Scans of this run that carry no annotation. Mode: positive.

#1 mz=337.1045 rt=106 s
70.065   15
77.022   21
87.981   7
90.975   9
110.072   17
143.083   16
177.119   4
210.853   12
225.127   5
275.142   21
293.178   12
293.998   3
303.265   6
337.103   100

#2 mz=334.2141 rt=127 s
60.055   100
95.087   14
103.051   60
111.079   26
123.115   23
135.119   23
145.097   54
175.114   38
179.129   69
179.164   5
200.142   16
228.864   77
239.147   68
242.249   56
245.223   40
262.164   39
264.119   18
264.139   56
271.202   36
272.068   9
278.955   50
286.269   51
334.213   11

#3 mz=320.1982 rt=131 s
56.048   50
71.086   46
82.026   45
119.043   42
133.100   17
171.900   100
213.869   34
221.895   34
229.821   26
237.123   13
260.893   52
262.175   65
272.170   26
281.206   36
302.248   42

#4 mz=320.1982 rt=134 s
71.049   29
82.025   39
83.084   32
95.087   35
131.069   52
135.116   45
153.075   42
159.116   100
188.917   10
234.856   40
239.137   11
251.159   4
251.865   20
274.227   20
282.886   13
304.906   23
320.197   40

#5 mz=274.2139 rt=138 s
60.060   20
61.085   9
71.087   93
79.052   44
123.115   89
136.111   64
173.128   20
185.083   100
188.082   33
189.020   49
199.145   88
274.216   66

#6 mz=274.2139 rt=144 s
67.943   2
69.069   58
79.056   58
91.054   100
117.072   17

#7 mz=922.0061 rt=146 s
73.009   16
95.009   12
167.024   35
167.052   1
173.994   11
276.967   10
299.922   19
321.932   20
322.183   2
454.931   22
456.956   4
543.955   29
545.959   38
563.967   28
565.960   55
657.986   18
677.974   39
678.971   27
769.969   11
789.987   44
790.630   5
791.632   12
922.012   100

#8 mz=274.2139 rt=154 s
84.960   22
117.042   29
120.079   100
120.104   5
144.867   95
216.096   35

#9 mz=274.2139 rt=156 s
57.070   100
88.078   13
91.051   7
96.042   4
105.068   14
106.084   38
114.947   20
133.100   13
135.080   13
137.014   22
138.972   13
140.963   16
179.104   7
187.830   12
199.083   18
230.246   16
235.132   32
257.912   13
274.216   14

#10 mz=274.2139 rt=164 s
79.021   25
85.075   95
88.019   24
91.055   84
95.033   19
102.089   100
131.083   63
133.099   26
188.068   40
216.121   31
217.142   36
234.121   48

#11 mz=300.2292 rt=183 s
67.055   28
86.094   34
89.060   61
95.033   80
96.042   29
131.084   43
133.085   100
135.115   42
165.876   64
190.115   7
194.136   17
239.177   9
242.132   19
264.873   29

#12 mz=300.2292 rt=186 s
57.893   3
58.064   43
80.048   29
91.054   45
118.042   62
150.065   100
150.108   3
157.099   57
166.069   80
180.078   45
193.103   41

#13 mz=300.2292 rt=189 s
68.061   7
70.072   100
75.043   35
95.036   63
95.084   80
95.128   2
164.114   52
175.145   31
203.082   41
239.086   30
255.172   70

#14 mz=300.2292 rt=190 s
62.981   16
83.087   5
89.058   17
95.033   24
96.042   24
133.100   27
167.082   37
187.051   11
212.899   14
228.887   29
239.146   12
242.210   11
243.131   10
256.918   7
300.229   100

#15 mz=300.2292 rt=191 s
72.045   28
76.064   37
89.061   46
95.034   100
114.125   33
133.084   28
133.104   25
170.946   16
186.917   4
188.917   32
193.120   38
213.157   6
214.242   18
215.880   50
244.176   20
254.196   8
256.846   51
268.201   8
300.231   56

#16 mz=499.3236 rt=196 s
55.054   7
86.059   6
133.088   2
140.065   8
159.115   6
177.110   6
185.081   4
246.111   1
263.109   2
300.132   2
308.204   3
324.226   1
337.266   10
484.394   3
499.323   100

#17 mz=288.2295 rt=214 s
55.055   23
88.076   100
95.084   28
101.113   7
115.938   2
119.084   25
187.121   9
193.062   18
242.251   18

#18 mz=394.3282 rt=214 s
89.060   10
155.018   2
184.922   4
184.941   1
187.996   5
197.862   3
211.150   3
222.000   3
262.069   6
274.216   1
290.243   5
310.129   1
325.204   8
353.144   5
354.183   4
357.132   3
379.182   3
394.328   100

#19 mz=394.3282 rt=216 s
81.069   4
184.014   8
185.163   1
199.145   11
257.091   6
261.124   6
266.209   10
275.009   11
307.249   1
307.841   7
307.917   1
309.279   4
350.180   5
379.309   1
379.797   2
394.330   100

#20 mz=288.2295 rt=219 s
69.069   37
74.061   32
88.075   5
90.975   43
91.053   16
150.134   32
167.104   17
209.128   16
210.094   6
217.154   5
228.230   12
233.106   5
242.247   100
273.243   14
273.262   2
288.230   11

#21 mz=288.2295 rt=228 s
56.050   88
57.071   100
58.064   56
153.056   46
191.087   29

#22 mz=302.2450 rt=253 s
74.061   44
105.030   52
105.069   55
107.084   49
149.059   45
166.871   21
172.860   36
204.081   7
212.237   48
213.128   7
217.882   9
245.126   67
257.186   20
266.877   25
302.245   100

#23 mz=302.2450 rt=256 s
58.066   35
95.034   90
95.107   6
124.965   29
154.061   38
188.115   21
214.847   16
216.174   19
219.147   13
243.128   9
272.997   3
302.245   100

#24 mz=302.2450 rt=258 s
95.033   45
96.042   48
125.093   100
132.901   58
134.076   44
151.050   45
170.105   43
192.880   22
195.119   13
227.175   30
232.205   40
240.232   71
244.115   26
244.185   4
247.104   42
263.121   36
302.247   51

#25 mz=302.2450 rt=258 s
65.036   79
77.037   39
78.032   35
79.056   100
105.070   33
114.915   84
116.059   65
130.074   68
172.881   38
184.124   24

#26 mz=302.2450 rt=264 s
81.069   26
85.100   11
94.063   24
131.059   11
151.095   17
173.096   6
174.076   24
213.127   10
213.879   4
229.158   31
239.183   8
240.239   3
263.019   10
264.885   16
285.843   8
302.245   100

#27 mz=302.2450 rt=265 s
85.063   25
95.033   100
117.065   7
146.099   11
189.166   10
218.816   4
226.970   20
259.130   28
264.899   7
265.143   14
285.129   32
285.182   12
299.345   21
302.243   46

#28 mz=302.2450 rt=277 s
91.053   100
96.036   51
131.083   24
200.962   33
201.887   17
205.959   30
214.983   5
215.127   54
233.149   36
239.848   24
240.232   54
242.129   23
246.188   24

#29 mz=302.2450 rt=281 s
69.068   64
85.064   30
88.075   100
95.033   92
118.957   83
127.119   47
177.054   17
193.096   96
217.118   87
258.206   27
281.188   15

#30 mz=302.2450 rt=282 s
57.071   57
73.093   4
93.068   46
111.079   92
119.059   66
133.064   54
136.084   33
141.071   66
149.076   51
172.860   18
173.032   69
175.108   100
241.161   39
250.012   18
261.115   40

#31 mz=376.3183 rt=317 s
90.978   5
107.072   3
133.084   14
136.083   5
140.143   18
166.045   6
203.126   4
251.147   6
255.229   17
270.157   6
295.210   9
313.209   10
315.229   3
319.783   18
321.249   4
326.961   5
330.216   5
349.198   7
358.202   18
376.318   100

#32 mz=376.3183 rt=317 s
57.071   50
93.068   98
95.084   7
111.083   58
146.068   30
155.084   81
172.897   100
274.139   84
318.135   33

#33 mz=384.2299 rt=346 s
55.055   2
67.053   54
70.072   40
77.037   55
79.059   22
80.945   100
120.084   17
140.913   62
157.176   23
174.126   39
188.146   7
216.090   27

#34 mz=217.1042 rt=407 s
80.049   73
92.059   18
105.068   19
112.048   16
120.078   37
133.100   100
133.125   5
159.090   14
163.090   60
167.860   8
175.123   17
179.146   62
191.092   68
192.120   14
201.117   17
202.107   23
203.141   17
204.089   11
217.103   63

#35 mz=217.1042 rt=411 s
55.935   56
77.037   100
79.029   84
79.069   2
80.048   60
80.060   38
81.047   67
93.056   66
106.064   63
146.061   18

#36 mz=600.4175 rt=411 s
57.071   21
84.088   23
109.100   55
113.095   25
121.092   27
129.090   20
131.084   45
133.083   47
142.084   46
145.102   21
160.088   100
207.100   41
217.123   26
221.151   43
223.147   22
225.153   26
233.133   56
233.153   41
257.189   31
263.168   59
299.201   27
303.205   20
321.218   45
328.212   25
341.218   49
411.305   26
521.161   19
521.338   22

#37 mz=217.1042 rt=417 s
91.052   25
95.036   31
103.056   42
105.045   100
105.087   3
174.098   47
174.113   12

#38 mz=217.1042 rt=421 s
56.047   81
79.053   49
93.045   13
97.073   20
156.078   100
156.115   5
161.069   66
188.106   99

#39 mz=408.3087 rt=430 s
81.018   100
81.068   6
82.021   16
94.027   22
95.029   8
107.069   9
122.055   7
133.098   6
136.075   9
137.082   15
147.067   7
151.092   13
156.137   12
164.102   9
178.122   15
192.135   32
193.138   6
206.153   11
208.043   12
220.166   7
221.171   12
222.173   8
231.211   9
248.166   6
250.177   45
252.183   13
266.169   13
369.191   5

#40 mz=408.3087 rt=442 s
81.019   100
84.017   4
94.026   16
94.131   6
123.065   12
150.089   7
151.083   8
183.174   7
192.134   22
207.118   5
221.172   6
241.198   12
249.174   3
250.177   44
266.174   15
352.183   6
362.265   3
363.266   6
375.300   10

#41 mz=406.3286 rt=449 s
57.069   100
148.099   41
153.065   17
160.076   44
177.126   10
183.023   19
183.084   36
184.037   45
184.110   16
187.035   31
208.097   68
217.993   14
219.002   25
220.006   17
220.036   3
220.996   72
221.109   15
252.178   11
271.112   55
286.133   12
392.334   35

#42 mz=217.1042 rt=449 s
69.043   100
91.056   56
91.077   3
93.069   83
94.993   25
95.060   42
122.084   64
136.048   40
137.041   37
159.081   17
184.046   65
201.112   54

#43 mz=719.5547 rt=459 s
91.054   2
93.068   4
132.079   1
136.034   1
177.110   1
184.073   7
185.074   4
205.192   1
264.193   1
269.187   1
281.153   2
295.114   1
319.183   1
327.202   1
365.263   1
421.302   5
422.315   1
426.360   2
485.295   1
496.399   2
513.325   1
529.397   1
688.539   1
689.518   1
702.589   2
719.554   100

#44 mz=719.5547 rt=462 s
71.071   1
74.059   2
81.069   1
120.963   2
133.100   1
141.067   2
177.110   2
184.040   2
184.071   3
185.073   1
198.119   3
258.218   1
332.291   1
349.199   2
359.250   1
390.283   2
399.266   2
421.304   6
422.310   2
548.540   1
578.347   1
585.200   1
597.528   1
674.454   1
688.524   1
719.555   100

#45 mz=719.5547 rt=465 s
57.071   15
71.047   12
77.038   21
86.097   16
95.088   10
100.080   15
106.071   7
109.099   4
123.115   5
124.998   16
136.063   10
139.086   7
144.040   4
151.146   17
184.073   100
199.012   10
203.055   17
254.109   12
291.242   14
314.185   17
334.201   4
361.895   14
389.278   45
404.279   9
421.299   15
422.302   12
440.321   4
463.293   11

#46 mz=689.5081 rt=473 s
117.088   2
173.132   1
179.141   2
184.073   7
221.135   3
234.231   3
251.149   3
260.086   4
273.114   1
275.230   2
378.261   2
380.285   3
398.343   2
403.293   4
465.390   1
512.349   3
575.497   3
646.301   2
672.562   2
674.556   2
689.506   100

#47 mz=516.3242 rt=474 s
60.055   19
80.049   42
91.055   35
95.087   11
118.026   100
119.028   12
119.044   11
129.067   39
130.075   18
241.227   23
260.140   14
268.263   71
379.240   25
481.453   7
491.246   19

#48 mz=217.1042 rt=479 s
119.087   12
123.088   10
133.100   18
146.104   26
148.086   37
159.095   27
161.083   20
174.103   6
174.131   13
175.110   20
176.118   42
179.083   39
179.123   2
190.095   36
191.127   17
204.094   31
217.103   100

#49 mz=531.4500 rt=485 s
103.038   18
117.069   2
119.085   2
161.079   3
162.090   6
163.148   2
175.096   3
177.110   8
177.135   1
183.115   4
191.094   3
194.115   100
195.116   7
221.135   4
241.116   2
271.162   5
290.150   3
294.243   1
305.149   2
339.199   5
360.318   3
411.304   4
459.328   7
473.427   2
477.186   3
516.376   2
517.289   11
518.294   3

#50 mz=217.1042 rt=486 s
65.038   100
65.070   3
79.027   38
102.090   30
108.042   49
134.076   15
162.101   35

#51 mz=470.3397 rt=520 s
67.053   2
81.068   2
109.099   1
118.026   31
119.029   3
119.044   13
119.086   1
120.037   2
123.116   2
124.074   3
132.040   1
175.149   1
180.173   1
193.101   2
213.165   1
230.148   2
232.169   10
237.122   3
246.185   1
257.211   1
261.160   3
262.166   2
264.135   1
266.207   1
283.258   3
355.820   3
455.443   1
470.340   100

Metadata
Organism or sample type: Tunicata
MS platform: 6545 Q-TOF LC/MS
Preparation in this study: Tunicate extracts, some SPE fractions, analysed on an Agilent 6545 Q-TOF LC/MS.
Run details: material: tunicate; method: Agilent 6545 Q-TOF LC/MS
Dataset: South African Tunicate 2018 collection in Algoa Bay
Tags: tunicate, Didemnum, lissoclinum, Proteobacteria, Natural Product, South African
